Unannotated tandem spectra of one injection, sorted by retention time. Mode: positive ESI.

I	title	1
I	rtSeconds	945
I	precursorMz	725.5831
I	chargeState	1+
| MZ | Intensity |
| :-: | :-: |
| 183.983 | 100.0 |
| 185.096 | 12.5 |
| 217.057 | 3.7 |
| 318.268 | 7.6 |
| 389.476 | 4.1 |
| 408.353 | 4.4 |
| 419.203 | 17.4 |
| 420.383 | 6.7 |
| 421.230 | 4.2 |
| 440.241 | 12.2 |
| 450.186 | 6.1 |
| 465.420 | 5.0 |
| 524.501 | 6.8 |
| 540.401 | 8.0 |
| 585.423 | 5.7 |
| 590.432 | 5.7 |
| 601.958 | 32.5 |
| 602.672 | 6.0 |
| 645.690 | 5.0 |
| 666.468 | 12.0 |
| 707.656 | 46.7 |
| 708.461 | 9.9 |

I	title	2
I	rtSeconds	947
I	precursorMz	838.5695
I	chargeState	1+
| MZ | Intensity |
| :-: | :-: |
| 184.024 | 30.1 |
| 235.989 | 23.0 |
| 258.030 | 100.0 |
| 324.223 | 25.5 |
| 369.041 | 26.0 |
| 524.187 | 18.1 |
| 544.449 | 13.0 |
| 574.124 | 12.8 |
| 581.571 | 93.7 |
| 603.560 | 43.5 |
| 611.139 | 27.9 |
| 622.957 | 32.7 |
| 625.631 | 26.2 |
| 653.445 | 54.6 |
| 679.683 | 21.0 |
| 750.837 | 24.2 |
| 779.000 | 27.8 |
| 779.861 | 28.5 |
| 780.502 | 15.1 |
| 802.788 | 19.7 |
| 806.300 | 45.3 |
| 820.541 | 44.4 |

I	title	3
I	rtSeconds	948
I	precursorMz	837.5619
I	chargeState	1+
| MZ | Intensity |
| :-: | :-: |
| 184.063 | 6.9 |
| 227.080 | 9.4 |
| 322.289 | 3.8 |
| 401.358 | 7.3 |
| 459.376 | 3.6 |
| 528.363 | 3.9 |
| 609.397 | 6.9 |
| 623.610 | 19.9 |
| 649.353 | 10.5 |
| 651.569 | 11.6 |
| 652.555 | 100.0 |
| 709.201 | 6.9 |
| 720.865 | 7.9 |
| 731.375 | 5.6 |
| 737.478 | 6.3 |
| 750.676 | 16.7 |
| 752.387 | 3.6 |
| 761.682 | 6.8 |
| 779.624 | 13.9 |
| 792.441 | 4.1 |
| 819.630 | 6.3 |
| 822.698 | 9.2 |

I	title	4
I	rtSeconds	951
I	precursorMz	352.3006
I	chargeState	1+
| MZ | Intensity |
| :-: | :-: |
| 145.002 | 7.8 |
| 171.100 | 25.5 |
| 172.111 | 11.2 |
| 173.126 | 35.9 |
| 179.021 | 7.5 |
| 218.020 | 12.0 |
| 219.149 | 25.7 |
| 220.188 | 27.6 |
| 228.193 | 9.8 |
| 230.150 | 8.0 |
| 232.039 | 7.5 |
| 240.166 | 11.4 |
| 254.132 | 8.4 |
| 270.247 | 17.9 |
| 295.331 | 11.6 |
| 310.926 | 7.3 |
| 320.063 | 9.6 |
| 322.369 | 12.5 |
| 324.228 | 14.9 |
| 333.337 | 8.0 |
| 334.360 | 100.0 |
| 335.283 | 22.8 |

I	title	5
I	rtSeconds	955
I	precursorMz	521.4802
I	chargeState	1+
| MZ | Intensity |
| :-: | :-: |
| 238.198 | 6.6 |
| 257.262 | 5.5 |
| 283.264 | 12.2 |
| 293.120 | 7.9 |
| 307.267 | 8.1 |
| 352.283 | 7.5 |
| 353.203 | 7.3 |
| 354.391 | 76.4 |
| 355.280 | 14.2 |
| 379.803 | 6.2 |
| 401.328 | 53.8 |
| 434.398 | 15.6 |
| 439.844 | 6.1 |
| 461.871 | 6.2 |
| 463.203 | 6.1 |
| 479.502 | 9.1 |
| 491.776 | 6.2 |
| 493.348 | 6.4 |
| 502.615 | 74.6 |
| 503.577 | 100.0 |
| 504.351 | 25.7 |
| 512.810 | 7.0 |

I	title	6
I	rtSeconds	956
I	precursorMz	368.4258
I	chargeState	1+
| MZ | Intensity |
| :-: | :-: |
| 199.920 | 100.0 |
| 284.350 | 6.4 |
| 285.352 | 12.8 |
| 326.322 | 2.7 |
| 350.285 | 10.8 |
| 351.228 | 6.4 |

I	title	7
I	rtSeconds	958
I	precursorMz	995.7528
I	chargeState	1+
| MZ | Intensity |
| :-: | :-: |
| 227.002 | 4.0 |
| 283.180 | 4.6 |
| 284.094 | 10.9 |
| 403.989 | 9.8 |
| 405.222 | 7.6 |
| 591.598 | 33.5 |
| 592.532 | 100.0 |
| 669.680 | 4.2 |
| 695.514 | 11.3 |
| 711.578 | 5.6 |
| 735.561 | 12.6 |
| 736.170 | 4.6 |
| 738.456 | 3.7 |
| 796.378 | 4.2 |
| 866.703 | 4.4 |
| 887.797 | 10.2 |
| 910.310 | 8.8 |
| 921.874 | 4.9 |
| 937.706 | 4.6 |
| 950.815 | 4.7 |
| 977.567 | 18.8 |
| 981.488 | 16.3 |

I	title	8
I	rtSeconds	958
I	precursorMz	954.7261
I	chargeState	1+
| MZ | Intensity |
| :-: | :-: |
| 149.132 | 15.5 |
| 167.143 | 15.0 |
| 195.138 | 9.3 |
| 213.149 | 38.4 |
| 231.160 | 100.0 |
| 263.723 | 4.7 |
| 277.217 | 18.4 |
| 295.228 | 75.4 |
| 313.238 | 27.0 |
| 389.269 | 9.7 |
| 392.329 | 6.4 |
| 407.278 | 9.5 |
| 419.437 | 4.9 |
| 431.530 | 4.8 |
| 435.326 | 5.1 |
| 451.418 | 4.8 |
| 507.367 | 12.1 |
| 556.505 | 4.9 |
| 607.455 | 8.7 |
| 625.443 | 7.6 |
| 642.732 | 5.0 |
| 724.899 | 4.8 |

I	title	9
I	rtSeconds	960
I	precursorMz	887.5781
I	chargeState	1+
| MZ | Intensity |
| :-: | :-: |
| 241.262 | 16.4 |
| 323.291 | 17.4 |
| 503.397 | 23.8 |
| 521.368 | 20.0 |
| 538.546 | 14.7 |
| 558.402 | 28.2 |
| 570.571 | 97.3 |
| 594.856 | 17.7 |
| 600.591 | 20.9 |
| 601.292 | 17.9 |
| 604.369 | 31.6 |
| 627.589 | 98.3 |
| 644.398 | 20.8 |
| 655.387 | 41.2 |
| 702.554 | 100.0 |
| 746.582 | 32.3 |
| 786.252 | 21.1 |
| 813.662 | 61.0 |
| 855.609 | 39.0 |
| 856.647 | 37.0 |
| 869.551 | 46.5 |
| 870.800 | 31.8 |

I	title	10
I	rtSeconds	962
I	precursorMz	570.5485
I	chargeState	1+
| MZ | Intensity |
| :-: | :-: |
| 121.028 | 4.5 |
| 123.124 | 5.9 |
| 125.046 | 2.1 |
| 135.035 | 9.6 |
| 137.029 | 4.5 |
| 149.065 | 6.3 |
| 151.164 | 3.7 |
| 153.073 | 2.5 |
| 158.075 | 2.1 |
| 163.094 | 2.5 |
| 172.165 | 3.2 |
| 207.209 | 5.3 |
| 225.120 | 50.3 |
| 253.275 | 2.3 |
| 254.205 | 21.4 |
| 271.269 | 5.3 |
| 272.227 | 100.0 |
| 283.240 | 2.3 |
| 328.276 | 13.1 |
| 371.286 | 2.7 |
| 496.511 | 11.7 |
| 514.556 | 2.1 |

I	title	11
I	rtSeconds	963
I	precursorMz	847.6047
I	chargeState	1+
| MZ | Intensity |
| :-: | :-: |
| 182.954 | 20.9 |
| 496.547 | 24.9 |
| 509.357 | 91.4 |
| 539.321 | 17.9 |
| 545.301 | 19.7 |
| 564.430 | 34.1 |
| 565.247 | 19.6 |
| 586.482 | 52.5 |
| 603.780 | 32.1 |
| 626.608 | 32.4 |
| 648.306 | 34.6 |
| 706.512 | 45.3 |
| 714.698 | 25.1 |
| 735.935 | 25.3 |
| 740.282 | 19.5 |
| 746.409 | 49.1 |
| 749.171 | 18.4 |
| 757.107 | 19.1 |
| 776.598 | 29.0 |
| 788.625 | 33.7 |
| 815.554 | 28.5 |
| 829.691 | 100.0 |

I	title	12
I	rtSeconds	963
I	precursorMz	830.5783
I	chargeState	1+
| MZ | Intensity |
| :-: | :-: |
| 184.068 | 61.7 |
| 267.125 | 13.5 |
| 309.252 | 11.8 |
| 380.216 | 12.3 |
| 419.883 | 19.6 |
| 442.454 | 11.8 |
| 510.447 | 13.1 |
| 512.724 | 12.5 |
| 526.342 | 14.9 |
| 570.408 | 48.6 |
| 571.109 | 19.9 |
| 573.464 | 13.6 |
| 600.387 | 61.6 |
| 631.295 | 25.2 |
| 645.485 | 44.0 |
| 663.735 | 12.2 |
| 738.610 | 13.4 |
| 743.745 | 15.7 |
| 745.506 | 100.0 |
| 811.104 | 14.5 |
| 812.658 | 28.2 |
| 813.528 | 22.9 |

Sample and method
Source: Homo sapiens
MS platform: LTQ Orbitrap Velos
Treatment: SARS-CoV-2 infection (USA-WA1/2020)
Strain: HEK293T-ACE2
Material: cells
Data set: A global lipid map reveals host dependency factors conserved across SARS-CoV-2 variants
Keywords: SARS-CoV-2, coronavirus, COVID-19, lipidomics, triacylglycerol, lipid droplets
